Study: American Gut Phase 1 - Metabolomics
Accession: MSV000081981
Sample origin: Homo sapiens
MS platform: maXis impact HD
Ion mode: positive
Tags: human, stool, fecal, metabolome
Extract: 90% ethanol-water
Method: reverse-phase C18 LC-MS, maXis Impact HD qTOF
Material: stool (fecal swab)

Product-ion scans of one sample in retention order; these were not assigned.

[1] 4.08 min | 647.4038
215.128 100
647.411 32
629.376 18
303.179 15
216.134 14
259.154 13
611.363 12
133.087 10
630.376 9
89.059 8
197.118 5
612.359 5
285.168 4
347.203 3
329.192 3
221.137 2
435.253 2
87.045 2
260.156 2
171.099 2
479.289 2
146.096 2
430.260 2
217.134 2
304.180 2
125.095 2

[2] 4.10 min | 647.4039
215.128 100
89.060 27
647.399 22
259.152 21
133.085 19
629.374 16
216.133 16
303.182 16
611.351 15
197.116 10
630.377 6
241.143 6
644.012 6
134.089 5
463.260 4
217.135 4
260.157 4
645.345 4
612.383 4
198.123 4
302.114 3
159.096 3
189.110 3
276.160 3
629.261 3
171.142 3
265.163 3
125.098 3
543.353 3
645.699 3
465.195 3
343.848 3
175.130 3
435.190 3
571.369 3
319.219 2

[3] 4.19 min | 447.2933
447.293 100
428.320 19
273.223 9
429.322 4
161.134 3
430.336 3
431.330 3
357.262 3
281.222 3
445.130 3
190.089 2
297.179 2
273.178 2
354.840 2
445.252 2
290.027 2
385.065 2
440.488 2
415.233 2
444.209 2
388.978 2
396.143 2
200.113 2
97.065 2
402.268 2
189.126 2
197.105 2
213.164 2
279.235 2
345.226 2
427.819 2
428.225 2
214.172 2
283.174 2
341.249 2
372.165 2

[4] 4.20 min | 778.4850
778.481 100
215.129 89
259.153 25
216.129 18
303.182 17
761.444 16
347.209 16
89.058 14
133.083 9
567.353 7
157.109 7
241.150 7
348.226 7
344.934 6
416.265 6
211.046 6
283.049 6
135.074 6
303.102 6
263.170 5
404.187 5
465.269 5
671.370 5
776.395 5
552.318 5
159.008 5
366.948 5
559.643 5
749.389 5
243.154 5
392.970 5
574.165 5
581.807 5
601.169 5
624.356 5
125.092 5

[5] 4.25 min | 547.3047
547.308 100
544.366 20
199.138 15
545.385 13
89.058 13
177.112 12
102.068 12
221.137 12
243.045 10
115.073 9
168.971 9
459.098 9
414.137 9
528.342 8
509.088 8
126.053 8
152.967 8
304.922 8
463.563 8
132.858 7
263.154 7
393.118 7
299.175 7
178.118 7
495.779 7
237.005 6
265.157 6
388.245 6
445.239 6
539.814 6
133.086 6
173.137 6
177.208 6
197.126 6
266.896 6
425.727 6

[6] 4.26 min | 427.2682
427.265 100
425.188 16
425.171 12
305.135 10
425.724 10
198.143 7
164.180 6
160.110 6
155.098 6
354.117 6
132.098 6
412.230 6
117.091 5
143.019 5
187.142 5
305.097 5
413.162 5
420.727 5
148.126 5
304.700 5
383.362 5
123.044 5
205.186 5
229.158 5
265.187 5
163.113 4
217.102 4
137.077 4
332.897 4
381.148 4
425.294 4
133.086 4
238.969 4
105.071 4
188.112 4
389.278 4

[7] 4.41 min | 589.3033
466.236 100
464.219 95
589.311 88
465.220 36
348.211 29
133.085 24
299.146 24
467.237 24
406.204 23
300.147 16
346.192 16
333.183 16
422.243 16
165.087 15
301.150 14
299.093 13
421.238 13
215.137 12
243.150 12
404.185 12
277.107 11
196.094 11
171.135 10
197.108 10
206.131 10
220.032 10
149.020 10
437.016 10
102.067 9
149.121 9
353.198 9
475.999 9
515.298 9
577.491 9
143.087 9
316.024 9

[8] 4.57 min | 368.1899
368.185 100
308.169 28
132.010 18
322.181 16
131.013 13
177.157 13
235.100 13
183.136 12
91.058 12
159.119 11
254.120 10
323.185 10
177.123 9
265.146 9
179.094 9
143.013 8
187.157 8
196.959 8
165.126 8
309.006 8
138.044 8
194.025 7
228.110 6
234.151 6
169.967 6
250.159 6
241.031 6
262.135 6
335.183 6
133.015 5
363.410 5
197.958 5
202.105 5
307.156 5

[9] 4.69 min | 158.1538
158.155 100
117.955 6
128.943 6
116.972 5

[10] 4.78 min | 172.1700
172.171 100
149.943 17
130.059 11
95.051 10
167.952 5

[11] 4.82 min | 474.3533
474.358 100
414.338 69
273.222 24
415.341 17
385.308 8
255.211 8
161.132 8
412.322 7
149.097 6
472.335 6
397.318 5
163.111 4
396.326 4
131.086 4
145.100 4
413.321 3
162.135 3
456.340 2
159.112 2
102.057 2
215.181 2
454.329 2
147.079 2
386.309 2
394.307 2
386.335 2
439.321 2
397.228 2
123.080 2
274.235 2
357.285 2
256.216 2
471.274 2
135.118 2
416.341 2
441.201 2

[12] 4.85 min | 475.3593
414.338 100
273.223 68
475.364 53
415.340 39
161.133 20
149.095 17
163.112 15
255.212 15
396.325 14
456.344 14
385.309 14
135.119 11
274.224 11
386.313 9
414.281 8
416.345 8
173.129 7
162.130 7
109.066 6
472.336 6
397.330 6
357.276 5
171.114 5
187.148 5
107.085 5
121.099 4
131.087 4
102.052 4
160.873 4
116.058 4
380.298 4
428.284 4
390.848 4
147.120 3
201.159 3
203.144 3

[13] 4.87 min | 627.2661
624.038 100
625.039 33
133.084 19
627.258 16
623.026 14
177.114 13
269.940 13
477.004 12
542.012 12
111.086 10
408.182 10
245.934 9
625.191 9
270.932 9
199.122 8
353.961 8
359.218 8
586.237 8
625.289 8
366.893 8
373.970 7
413.970 7
625.391 7
457.992 7
527.296 7
87.044 7
178.061 7
480.005 7
83.088 6
125.992 6
239.090 6
478.017 6
150.140 6
243.100 6
279.817 6
558.306 6

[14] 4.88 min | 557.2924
557.287 100
371.216 15
233.169 13
555.318 12
169.035 11
124.069 10
168.035 10
555.367 9
221.143 9
305.818 9
373.120 9
325.734 8
386.695 8
102.067 8
169.128 7
175.094 7
411.237 7
160.038 7
555.154 7
555.223 7
168.076 7
195.117 7
253.102 7
242.285 6
310.183 6
496.341 6
388.259 6
510.257 6
528.306 6
192.097 5
250.180 5
328.102 5
546.798 5
551.016 5
232.137 5
251.041 5

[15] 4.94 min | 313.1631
313.162 100
179.124 8
215.063 8
265.108 8
95.085 7
175.941 7
281.915 7
300.136 7
311.203 7
225.107 7
187.032 6
255.118 6
81.067 5
243.199 5
254.104 5
298.211 5
251.165 5

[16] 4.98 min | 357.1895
357.189 100
355.244 12
81.071 9
187.056 8
287.058 6
283.175 6
169.100 5
102.008 5
159.012 5
237.059 5
312.107 5
151.093 4
259.023 4
283.998 4
353.169 4
173.108 4
334.809 4
346.155 4
308.955 4
344.046 4
235.017 4
340.236 3
95.085 3
262.222 3
337.209 3
355.167 3

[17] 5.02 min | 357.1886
357.188 100
355.255 10
239.176 4
337.216 4
337.258 4
175.113 4
212.094 3
216.177 3
183.138 3
355.136 3
121.102 3
163.130 3
138.061 3
107.087 3
123.119 3
301.216 2
95.087 2
189.037 2
339.238 2
161.134 2
193.111 2
241.988 2
341.253 2
158.114 2
272.213 2
315.010 2
135.123 2
327.270 2
338.226 2
128.123 2
267.138 2
195.133 2
246.151 2
335.144 2

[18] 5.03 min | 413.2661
413.269 100
171.137 16
172.141 6
173.148 6
411.204 5
398.337 4
163.108 3
177.116 3
273.217 3
111.043 3
132.081 3
179.111 3
331.210 3
351.173 3
133.066 3
411.291 2
149.093 2
227.161 2
101.061 2
98.983 2
303.202 2
121.064 2
271.204 2
409.060 2
411.156 2
239.174 2
181.102 2
265.176 2
308.664 2
370.131 2
269.075 2
233.176 2
271.226 2
274.183 1
274.230 1
353.090 1

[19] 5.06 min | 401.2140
401.217 100
275.110 11
383.347 6
306.233 6
183.112 5
386.267 5
103.053 4
336.988 4
378.007 4
347.141 3
399.210 3
350.246 3
395.967 3
212.145 3
325.214 3
351.956 3
368.276 3
177.128 3
153.999 3
171.043 3
173.139 3
376.997 3
87.080 3
263.183 3
340.263 3
341.188 3
115.957 2
276.121 2
343.208 2
344.134 2
383.271 2
396.765 2
398.185 2
257.099 2
326.176 2
355.400 2

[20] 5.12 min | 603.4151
171.138 100
585.385 21
603.417 12
172.142 10
133.086 6
586.387 6
89.060 5

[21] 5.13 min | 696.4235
696.424 100
171.137 3
551.303 2
552.308 2

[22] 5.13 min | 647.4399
171.138 100
647.440 23
629.414 10
172.142 9
133.085 8
630.410 6
89.060 4
177.111 2
303.214 2
173.145 2

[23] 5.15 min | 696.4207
696.420 100
551.304 4
693.468 2
397.191 2
694.912 2
553.320 2
586.649 2
569.983 2
395.154 2
460.799 2
461.294 2
171.137 2
451.118 2
199.133 1
237.080 1
333.245 1
87.042 1
167.143 1
465.505 1

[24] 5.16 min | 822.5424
171.138 100
822.541 49
172.144 10
133.087 8
89.062 5
177.113 4
805.514 4
259.194 3
806.509 3
115.059 2
718.035 2
819.484 2
463.242 2
279.209 2

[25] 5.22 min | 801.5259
411.251 100
412.255 28
413.265 24
414.267 7
799.512 5
801.529 3

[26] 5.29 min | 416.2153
119.085 100
135.080 15
120.089 12
129.055 3
416.217 3
281.137 2

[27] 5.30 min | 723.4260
411.253 100
412.254 22
413.266 11
721.430 3
337.232 3
437.195 3
133.087 3
438.204 3
721.306 2
131.069 2
337.106 2
391.277 2
412.094 2
699.341 2
182.125 2
711.904 2
414.264 2
131.083 2
429.257 2

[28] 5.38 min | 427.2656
285.244 100
408.253 18
254.250 16
286.244 16
427.269 13
216.062 7
425.245 6
365.211 5
191.110 5
409.254 5
249.184 5
215.133 4
285.207 4
145.103 4
147.111 4
366.217 4
245.059 3
287.171 3
285.147 3
211.204 3
366.083 3
411.314 3
234.057 3
253.063 3
91.032 3
163.111 3
83.081 3
81.068 3
315.248 3
105.069 2
254.018 2
281.978 2
403.148 2
101.057 2
424.080 2
250.181 2

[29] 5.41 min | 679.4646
679.461 100
357.148 12
145.099 7
335.165 7
613.359 6
365.245 5
259.170 5
80.055 5
620.806 5
205.116 4
168.096 4
166.045 4
177.066 4
339.158 4
547.268 4
312.171 4
502.813 4
133.100 4
123.115 4
353.166 4
109.028 4
129.058 4
325.183 4
539.844 3
571.504 3
133.067 3
181.123 3
235.203 3
299.131 3
299.194 3
319.227 3
369.158 3
647.433 3
177.116 3
557.317 3
186.024 3

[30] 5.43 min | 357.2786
357.282 100
149.132 26
261.183 21
237.186 19
355.244 19
169.031 18
178.129 17
151.112 15
323.209 14
135.097 14
276.208 14
315.180 14
85.100 13
161.130 13
339.240 13
355.167 11
355.282 11
320.251 11
142.089 10
159.037 10
245.038 10
225.150 10
230.197 10
339.201 10
108.091 9
163.004 9
164.975 9
239.062 9
333.194 9
150.135 9
195.143 9
295.167 9
111.080 8
133.065 8
135.119 8
175.149 7
